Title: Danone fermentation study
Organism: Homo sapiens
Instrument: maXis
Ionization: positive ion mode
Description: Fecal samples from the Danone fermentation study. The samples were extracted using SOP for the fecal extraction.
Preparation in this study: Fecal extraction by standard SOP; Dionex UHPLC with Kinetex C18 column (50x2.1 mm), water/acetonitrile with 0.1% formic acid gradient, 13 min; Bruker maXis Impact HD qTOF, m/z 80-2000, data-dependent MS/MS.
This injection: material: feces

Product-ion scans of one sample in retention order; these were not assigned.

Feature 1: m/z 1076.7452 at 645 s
1076.735 100
1073.759 27
1074.267 18
1074.768 13
1073.251 12
1053.232 8
1053.732 6
1074.146 5
725.487 4
87.043 4
117.098 3
157.126 3
515.348 3
1052.539 3

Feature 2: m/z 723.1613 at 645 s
685.440 100
723.162 88
87.044 87
117.090 60
200.121 44
325.221 35
686.437 35
438.290 25
101.095 24
447.293 24
679.465 22
233.168 21
505.342 20
371.250 20

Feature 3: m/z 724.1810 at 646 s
685.434 100
724.179 64
563.373 42
81.030 38
305.872 34
686.436 33
721.516 29
175.134 26
87.042 25
117.090 22
200.123 22
447.292 21
621.411 21
721.849 21

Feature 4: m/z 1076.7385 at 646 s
1076.743 100
1073.753 23
1074.230 17
1074.765 15
1073.248 12
87.045 12
1053.725 6
1075.229 5
1053.210 5
1029.721 4
1052.731 4
258.167 4
679.460 4
1047.707 4

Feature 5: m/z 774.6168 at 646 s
706.630 100
707.632 62
771.021 35
724.832 20
708.650 16
771.524 16
175.140 15
725.487 15
725.138 14
728.611 12
772.021 12
445.292 11
693.992 11
758.760 11

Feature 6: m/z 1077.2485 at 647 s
1077.251 100
1075.729 74
1074.263 17
1073.747 14
1074.782 13
1075.262 12
1073.243 8
87.048 6
1053.228 5
965.660 5
200.122 4
505.343 4
157.127 4
1052.692 4

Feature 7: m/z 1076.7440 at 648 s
1076.742 100
1073.741 13
1074.237 13
1074.788 6
87.045 6
795.544 4
1074.687 4
1074.348 4
1052.753 4
175.130 4
1072.812 4
101.094 3
1024.719 3
1073.256 3

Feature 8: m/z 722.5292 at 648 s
685.432 100
117.089 74
157.124 73
686.430 68
87.044 65
380.246 61
99.081 59
447.299 59
363.917 58
81.030 57
267.175 57
389.251 57
229.146 56
679.459 56

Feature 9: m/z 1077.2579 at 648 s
1077.252 100
1075.724 45
1074.262 18
1075.278 13
1074.760 10
1073.750 9
1073.245 8
157.126 4
969.672 4
912.636 4
853.581 4
1074.655 4
87.044 4
911.629 3

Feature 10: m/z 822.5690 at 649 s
822.564 100
820.561 36
820.928 9
203.127 8
510.331 8
802.876 8
820.225 7
467.322 7
409.779 7
819.887 7
799.027 6
818.916 6
803.232 6
81.031 6

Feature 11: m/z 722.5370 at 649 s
685.430 100
621.419 89
87.044 86
679.451 59
389.249 55
117.091 54
325.220 54
186.123 53
505.341 53
447.291 53
438.294 49
467.307 48
247.829 47
380.247 41

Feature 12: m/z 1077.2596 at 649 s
1077.248 100
1075.721 25
1074.755 13
1074.275 12
1073.748 10
1075.290 10
447.293 6
821.308 5
1074.815 5
1073.236 4
737.509 3
1030.220 3
530.997 2
911.639 2

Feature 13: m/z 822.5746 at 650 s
822.566 100
820.903 16
820.228 15
820.567 12
819.920 11
87.043 11
821.054 8
175.134 6
818.802 5
785.510 5
158.964 5
325.220 5
642.454 4
819.563 4

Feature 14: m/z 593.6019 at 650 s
310.311 100
593.603 49
327.337 32
311.313 28
309.331 16
590.393 11
591.370 7
132.992 6
495.928 6
328.328 5
387.051 4
503.906 4
190.999 4
226.967 4

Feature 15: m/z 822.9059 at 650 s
822.911 100
820.584 30
820.913 24
821.257 24
820.233 15
821.030 13
81.031 12
615.588 11
803.566 11
554.366 11
802.885 11
496.333 9
795.524 9
821.332 9

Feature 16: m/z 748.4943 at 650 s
725.502 100
725.832 98
726.165 82
744.834 50
726.507 45
745.182 30
748.497 29
745.504 29
725.146 26
744.491 23
745.858 17
744.175 15
726.840 13
327.911 12

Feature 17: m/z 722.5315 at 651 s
117.093 100
685.438 91
325.216 84
679.464 72
87.044 69
233.173 65
383.266 64
447.300 64
563.381 62
380.251 60
389.249 60
496.329 60
467.312 53
719.495 53

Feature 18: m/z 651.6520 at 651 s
337.106 100
338.112 24
648.442 17
649.427 11
649.536 4
648.120 4
563.394 3
193.994 3
233.173 3
252.890 3
322.211 3
431.141 3
597.043 3
312.991 2

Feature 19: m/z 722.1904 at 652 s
679.465 100
505.336 90
467.312 80
525.352 69
117.090 69
563.382 67
215.147 66
389.258 65
447.296 64
685.446 57
157.121 57
554.372 56
305.873 56
87.044 54

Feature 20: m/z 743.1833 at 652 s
725.836 100
725.501 90
743.181 71
425.224 51
740.841 44
726.511 37
740.469 32
157.129 30
741.493 30
676.603 27
365.137 25
203.130 24
235.166 23
337.111 23

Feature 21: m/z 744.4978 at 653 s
744.502 100
725.833 71
725.499 59
742.849 30
726.170 29
742.516 17
87.044 12
740.863 12
726.503 11
705.449 8
203.125 8
741.471 7
724.814 7
701.490 7

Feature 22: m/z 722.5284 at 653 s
117.091 100
679.461 96
305.873 88
621.415 87
380.248 83
438.290 82
496.331 76
685.436 69
175.134 69
563.382 69
247.827 69
554.372 67
505.344 66
447.292 64

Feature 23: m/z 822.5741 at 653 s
822.569 100
820.572 20
820.908 12
821.051 9
615.581 7
819.897 6
685.435 6
87.046 5
795.556 5
215.150 4
226.961 4
525.354 4
425.227 4
554.365 4

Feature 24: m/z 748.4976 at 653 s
725.840 100
725.499 80
726.160 64
745.166 55
744.833 44
726.507 39
744.504 33
745.485 28
745.831 21
726.846 17
615.587 15
727.172 12
745.427 12
726.811 12

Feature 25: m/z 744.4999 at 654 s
744.505 100
725.835 53
725.494 37
726.167 34
742.516 24
87.043 18
742.840 18
726.497 15
741.203 9
643.502 7
99.083 6
337.103 6
742.995 6
663.765 6

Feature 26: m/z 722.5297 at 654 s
117.092 100
467.311 94
325.224 75
447.296 74
679.462 66
505.335 64
563.376 61
525.345 57
685.444 55
438.288 54
409.267 48
389.256 47
267.181 46
186.123 43

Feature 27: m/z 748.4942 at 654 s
725.497 100
725.839 73
744.833 71
745.170 53
726.173 41
745.508 39
744.499 36
726.503 26
726.826 21
615.576 17
745.617 14
744.170 13
748.503 13
616.571 9

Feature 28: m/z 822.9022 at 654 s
822.902 100
820.917 39
820.576 29
821.251 21
820.253 16
583.419 11
795.549 9
797.542 9
821.066 9
157.122 9
438.789 9
725.492 7
87.045 7
737.490 7

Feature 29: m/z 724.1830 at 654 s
724.184 100
447.295 36
438.286 32
685.438 30
99.080 29
505.334 28
525.348 26
117.090 26
87.043 25
325.220 24
718.505 23
679.464 23
267.175 23
563.378 22

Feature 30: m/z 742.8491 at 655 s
742.850 100
425.212 91
725.507 86
87.046 76
287.189 73
725.835 50
726.174 47
306.676 40
200.120 39
365.132 36
267.181 36
429.282 34
605.396 32
741.003 31

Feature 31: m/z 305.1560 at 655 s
305.156 100
303.135 10
236.983 3
212.231 3
90.978 3
221.082 3
150.976 3
213.242 3
303.102 3
181.088 2
238.907 2
264.143 2
293.851 2

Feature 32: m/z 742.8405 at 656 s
742.843 100
87.046 52
725.837 47
287.180 43
425.216 42
337.102 40
725.500 38
295.852 30
117.092 26
81.031 23
464.271 23
741.180 22
399.233 21
737.864 21

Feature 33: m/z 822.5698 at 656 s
822.568 100
820.568 16
820.924 12
175.133 6
117.090 6
81.030 6
438.799 5
821.058 4
554.890 4
325.218 4
583.395 4
438.290 4
787.548 4
505.343 4

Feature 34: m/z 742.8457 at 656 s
742.839 100
725.831 75
87.045 63
117.090 47
725.496 43
337.104 30
741.199 26
203.127 25
355.247 20
726.157 19
233.173 17
200.123 16
258.160 16
739.498 16

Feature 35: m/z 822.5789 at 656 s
822.569 100
820.585 22
820.908 14
117.093 5
615.572 5
821.056 5
738.493 4
819.594 4
175.126 4
524.700 4
725.819 4
409.272 4
505.340 4
621.407 3

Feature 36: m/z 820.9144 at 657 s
820.920 100
795.542 47
175.132 47
447.296 42
725.815 42
818.588 41
787.042 40
819.255 38
615.581 34
641.922 34
365.145 32
817.563 32
186.124 31
679.455 30

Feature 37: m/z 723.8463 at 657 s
723.843 100
117.091 40
325.222 28
505.339 28
305.871 27
438.285 27
679.462 23
99.081 23
467.306 23
447.296 22
101.094 21
685.444 20
496.838 20
175.133 19

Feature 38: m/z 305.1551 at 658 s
305.157 100
212.243 6
303.136 5
80.949 5
178.991 4
145.073 3
91.055 3
114.057 3
238.907 2
156.996 2
107.968 2
235.023 2

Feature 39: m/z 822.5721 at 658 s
822.569 100
820.573 16
820.909 16
186.126 7
505.339 5
821.056 5
117.090 4
554.368 4
99.080 4
447.282 4
818.914 3
79.060 3
158.966 3
184.893 3

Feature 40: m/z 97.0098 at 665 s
87.004 100
97.010 91
88.004 16
95.012 10
85.005 9

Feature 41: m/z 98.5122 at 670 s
87.005 100
96.010 99
88.005 14
97.008 14
90.948 8
94.972 3
96.886 3
80.976 3
74.952 2
94.007 2
84.949 2

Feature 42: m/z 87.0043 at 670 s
87.004 100
77.996 8

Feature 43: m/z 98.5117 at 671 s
87.005 100
96.009 80
77.997 15
90.947 13
86.007 7
88.004 6
97.009 6
80.972 5
78.997 4
95.011 4
88.952 3
74.954 3

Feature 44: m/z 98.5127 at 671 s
96.009 100
87.004 75
97.011 10
90.948 9
77.999 5
86.007 3
87.977 3
95.031 3
80.972 3
88.007 1

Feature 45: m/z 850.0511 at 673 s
808.001 100
809.005 22
850.048 21
675.981 18
563.964 6
543.964 6
810.001 5
451.949 5
319.937 4
299.935 4
788.258 3
789.734 3
807.851 3
175.994 3

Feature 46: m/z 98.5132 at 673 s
87.005 100
96.008 63
97.010 20
90.948 8
88.005 6
82.997 3
79.001 3
95.010 3
80.973 3
77.999 2
92.962 2
89.963 2
85.069 2

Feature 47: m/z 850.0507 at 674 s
808.006 100
850.044 31
809.004 20
675.976 11
563.968 8
431.945 6
359.945 5
543.966 5
243.937 5
807.898 4
810.003 4
370.978 3
319.938 3
577.702 3

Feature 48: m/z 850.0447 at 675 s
808.002 100
850.045 33
809.006 15
563.963 6
675.979 5
807.928 5
810.014 4
246.912 3
431.953 3
693.995 3
411.939 3
299.927 2
319.935 2
807.871 2

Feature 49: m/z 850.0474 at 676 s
808.001 100
850.049 39
809.001 18
675.976 10
299.927 5
149.060 5
359.945 5
245.940 4
695.981 4
623.164 3
810.029 3
441.993 3
563.963 3
645.183 3

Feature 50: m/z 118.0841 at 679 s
118.087 100
94.944 20
112.952 7
87.004 7
95.955 4
76.928 4

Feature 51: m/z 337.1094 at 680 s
337.105 100
330.846 12
312.834 9
268.894 4
294.823 3
98.983 3
242.866 2
307.800 2
329.839 2
294.876 2
273.895 2
285.891 1
252.913 1
256.919 1

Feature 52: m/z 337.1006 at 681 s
337.104 100
330.847 18
312.835 6
98.982 3
242.867 3
250.878 2
314.876 2
232.873 2
283.901 2
328.797 1
268.889 1
311.049 1
329.845 1
314.371 1

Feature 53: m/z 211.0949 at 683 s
149.060 100
188.926 34
105.034 30
193.929 24
160.983 16
150.066 15
200.930 8
106.038 7
85.896 7
97.028 7
131.950 7
153.013 7
90.063 6
175.918 6

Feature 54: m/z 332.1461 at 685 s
149.060 100
150.064 12
105.032 11
157.091 2
318.845 2
326.900 1
165.022 1
244.997 1
77.040 1
240.838 1
268.894 1
149.026 1
292.844 1
309.908 1

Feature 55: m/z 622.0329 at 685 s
622.029 100
458.393 17
464.769 15
337.103 10
587.714 10
527.420 10
538.639 8
337.781 8
210.923 7
582.355 7
477.967 7
588.504 7
351.961 6
355.827 6

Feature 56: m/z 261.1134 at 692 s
147.083 100
167.148 100
193.100 100
249.955 100
125.099 97
176.978 90
216.989 90
238.930 90
242.185 87
143.110 83
190.968 83
203.183 80
201.946 70
170.941 63

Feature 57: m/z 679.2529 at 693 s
365.135 100
337.103 44
366.142 19
338.106 11
595.295 9
606.268 9
597.952 8
330.893 8
339.101 8
328.328 8
141.069 7
549.894 7
385.144 7
638.291 7

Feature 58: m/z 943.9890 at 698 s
943.989 100
622.339 10
648.894 10
896.935 10
571.601 10
338.979 10
750.061 8
824.362 8
941.007 8
676.661 8
765.546 8
898.033 8
900.648 8
681.647 7

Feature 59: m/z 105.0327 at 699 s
105.034 100
77.040 6
95.050 4

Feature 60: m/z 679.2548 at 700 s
365.137 100
337.100 28
366.139 16
607.991 12
518.699 11
599.571 11
338.107 10
347.164 9
588.623 9
314.874 8
431.202 8
461.246 8
273.247 7
143.084 7

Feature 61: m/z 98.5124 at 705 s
96.008 100
87.003 46
77.999 34
86.005 17
88.002 16

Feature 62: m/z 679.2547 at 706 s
365.133 100
337.105 66
338.110 15
238.963 11
365.064 10
581.503 9
149.054 9
319.978 8
538.673 7
128.069 7
563.018 7
366.126 6
368.146 6
225.103 6

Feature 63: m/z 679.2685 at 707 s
365.137 100
337.103 40
366.137 26
338.107 15
367.143 10
365.099 9
380.026 6
530.230 6
345.021 6
636.858 6
645.240 5
666.492 5
455.156 5
163.076 5

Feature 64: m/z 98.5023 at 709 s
87.004 100
96.008 87
90.509 36

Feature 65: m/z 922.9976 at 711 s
789.990 100
677.976 85
565.964 38
247.933 27
321.930 26
790.997 21
453.946 17
245.937 15
319.935 15
250.913 14
678.972 13
229.923 12
545.952 12
433.942 11

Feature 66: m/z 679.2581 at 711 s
365.138 100
337.106 42
366.147 20
338.107 13
336.949 10
365.046 9
163.076 8
442.169 7
337.323 7
364.954 7
243.100 7
174.877 7
416.232 7
365.882 6

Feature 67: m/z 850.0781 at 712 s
808.001 100
675.987 16
808.998 12
245.940 9
523.962 8
451.959 7
543.967 7
563.970 7
246.921 7
234.963 5
183.953 5
431.947 5
807.916 4
359.945 4

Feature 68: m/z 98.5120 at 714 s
87.004 100
96.011 100
94.984 21
88.003 18
80.970 15

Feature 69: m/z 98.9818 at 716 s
98.984 100
87.004 27
96.008 10
77.999 4
87.111 4
90.943 3

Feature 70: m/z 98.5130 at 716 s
87.004 100
96.009 97
88.002 11
78.003 9
95.011 9
96.126 6

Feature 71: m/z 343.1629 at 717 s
163.075 100
105.031 17
164.079 11
164.062 5
165.079 4
312.060 4
135.063 3
171.121 3
141.965 3
178.979 3
184.041 3
192.905 3
272.859 2
328.888 2

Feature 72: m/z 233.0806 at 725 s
233.079 100
105.033 11
197.013 10
211.938 10
193.937 8
149.104 8
218.999 6
211.055 6
189.949 5
215.024 5
227.019 5
98.983 4
178.997 4
188.924 4

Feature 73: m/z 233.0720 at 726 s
105.032 100
179.005 80
208.985 74
211.935 72
129.936 68
215.020 61
217.962 59
207.028 56
228.987 56
179.091 54
188.923 54
210.900 54
166.926 52
209.066 52

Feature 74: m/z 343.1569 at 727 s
163.075 100
105.032 22
164.081 17
274.905 4
244.952 4
322.841 3
177.062 3
283.019 3
214.988 3
247.904 3
331.861 3
341.231 3
95.048 3
341.274 3

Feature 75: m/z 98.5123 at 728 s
87.004 100
96.008 40
77.998 9
86.007 9
90.008 7
96.048 7
94.990 7
96.072 6
80.945 5

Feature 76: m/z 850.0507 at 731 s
807.999 100
809.000 21
850.049 13
675.979 8
583.975 5
563.957 5
807.928 5
635.982 3
565.975 3
299.917 3
655.974 3
250.912 3
809.995 3
624.939 3

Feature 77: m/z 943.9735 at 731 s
943.986 100
498.487 11
542.753 8
798.637 7
891.807 7
941.961 7
694.342 7
871.974 7
565.938 7
460.736 7
500.693 7
632.734 7
834.597 7
466.786 6

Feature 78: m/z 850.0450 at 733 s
808.000 100
850.044 24
675.973 17
808.997 12
451.953 7
543.973 6
693.991 6
807.843 5
563.968 5
266.930 4
676.969 4
247.934 4
175.992 4
319.931 4

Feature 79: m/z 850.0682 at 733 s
807.999 100
808.998 15
810.013 6
675.986 5
695.979 5
221.946 4
431.955 4
693.988 3
808.100 3
328.975 3
501.015 3
655.974 3
758.848 3
451.961 3

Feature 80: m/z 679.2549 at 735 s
365.137 100
337.106 28
338.108 19
366.140 13
588.558 8
600.673 6
409.804 6
336.977 6
416.774 6
121.101 6
460.074 5
499.823 5
127.071 5
412.855 5

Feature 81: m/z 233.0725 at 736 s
211.938 100
105.033 88
218.070 70
188.924 68
215.024 59
219.073 52
192.981 49
209.066 49
192.098 48
148.988 46
209.044 45
190.075 41
132.971 39
193.935 39

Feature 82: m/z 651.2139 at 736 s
337.105 100
338.110 34
337.064 11
366.141 4
292.906 3
339.114 3
241.037 3
331.873 3
328.966 2
339.059 2
635.721 2
169.051 2
462.856 2
503.322 2

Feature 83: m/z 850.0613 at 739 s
808.004 100
809.005 30
675.983 15
245.938 11
563.964 6
810.012 5
693.999 5
346.977 4
431.949 4
248.924 3
576.881 3
252.961 3
320.917 3
583.962 3

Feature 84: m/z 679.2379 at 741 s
365.133 100
337.104 41
366.140 26
338.107 20
197.020 8
561.537 7
611.785 7
653.692 6
632.336 6
348.107 6
642.658 6
568.592 5
589.946 5
306.844 5

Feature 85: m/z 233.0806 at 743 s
233.078 100
170.914 22
215.024 14
105.021 9
188.925 7
218.065 7
190.060 6
106.036 6
209.067 6
105.035 6
209.931 6
208.977 5
209.952 5
146.996 5

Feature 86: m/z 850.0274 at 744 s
808.001 100
809.010 19
675.973 14
245.936 12
543.952 6
236.958 5
299.929 5
638.729 4
504.939 4
720.483 4
212.921 4
266.932 4
695.983 4
185.953 3

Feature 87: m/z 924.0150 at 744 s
922.010 100
789.991 11
677.978 8
565.964 4
247.932 3
321.929 3
924.017 3
453.949 2
790.988 2
678.977 2
657.972 1
229.921 1
545.954 1
319.935 1

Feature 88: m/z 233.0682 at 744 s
105.035 100
213.930 39
195.137 37
144.079 36
211.946 27
111.082 25
209.067 25
196.968 24
210.939 22
163.075 21
209.957 21
215.005 21
133.075 18
178.986 17

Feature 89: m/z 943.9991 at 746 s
943.986 100
233.080 13
816.588 11
862.563 10
288.785 10
473.227 9
498.996 9
887.576 9
810.846 9
846.077 9
414.908 8
810.983 8
883.915 8
568.835 7

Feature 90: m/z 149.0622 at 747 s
149.060 100
105.033 18
106.036 2
108.987 1
140.955 1
113.965 1

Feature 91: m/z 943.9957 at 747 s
943.995 100
510.164 10
668.334 9
866.523 9
852.172 9
163.074 8
675.647 8
507.508 8
731.132 7
910.844 7
815.247 6
798.827 6
467.090 6
790.591 6
